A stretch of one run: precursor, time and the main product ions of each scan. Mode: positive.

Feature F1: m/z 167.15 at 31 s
strong (>30%): 84.9594 167.1535
medium (5-30%): 102.9698 120.9803 143.9962

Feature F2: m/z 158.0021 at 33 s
strong (>30%): 125.0017 106.9913 97.0070
medium (5-30%): 78.9967

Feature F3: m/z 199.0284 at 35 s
strong (>30%): 125.0019 158.0022 106.9914
medium (5-30%): 176.0126 97.0072 180.9008
weak (<5%): 78.9968

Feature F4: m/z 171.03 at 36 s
strong (>30%): 148.0176 154.9066 118.9833 106.9757 97.0071 127.9885 130.0074 115.9809 120.0230
medium (5-30%): 153.9072 109.9780 108.9606 97.9704 88.9522

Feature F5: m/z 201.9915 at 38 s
strong (>30%): 148.0178 97.0072 130.0074 120.0230
medium (5-30%): 78.9970

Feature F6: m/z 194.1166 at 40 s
strong (>30%): 194.1159 135.0434
weak (<5%): 176.1052 148.1114 107.0486 148.0752 176.0677 134.0957

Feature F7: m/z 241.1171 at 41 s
strong (>30%): 241.1165
medium (5-30%): 197.0912 198.0990 183.0755 223.1054 226.0936
weak (<5%): 181.0961 195.1111 199.1066 170.0809 167.0806 213.1219 114.0539 223.1435

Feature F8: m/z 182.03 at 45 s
strong (>30%): 159.0124
medium (5-30%): 116.9656 130.9812 144.9968 156.9967
weak (<5%): 168.8944

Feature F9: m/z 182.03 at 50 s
strong (>30%): 159.0124
medium (5-30%): 116.9656 130.9812 144.9968 156.9968

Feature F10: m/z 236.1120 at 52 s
strong (>30%): 159.0645 111.0435
medium (5-30%): 168.0646 138.0542 97.0280 126.0543 140.0700 218.1027 144.0647 178.0884 84.0441 186.0749 99.0436 204.0862

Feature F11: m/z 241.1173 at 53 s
strong (>30%): 241.1166
medium (5-30%): 197.0911 198.0989 183.0757 223.1060 226.0939
weak (<5%): 195.1106 181.0960 199.1065 213.1227 170.0802 128.0698 223.0720 167.0800

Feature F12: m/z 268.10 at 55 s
strong (>30%): 136.0611

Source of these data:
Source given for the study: environmental samples
Mass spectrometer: Q Exactive
Study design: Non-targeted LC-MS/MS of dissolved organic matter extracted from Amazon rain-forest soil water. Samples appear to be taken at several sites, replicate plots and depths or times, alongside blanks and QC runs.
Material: soil dissolved organic matter
Extract: solid phase extraction (PPL), methanol
Setting: Amazon rain-forest soil
Method: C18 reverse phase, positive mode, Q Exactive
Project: Soil DOM
Keywords: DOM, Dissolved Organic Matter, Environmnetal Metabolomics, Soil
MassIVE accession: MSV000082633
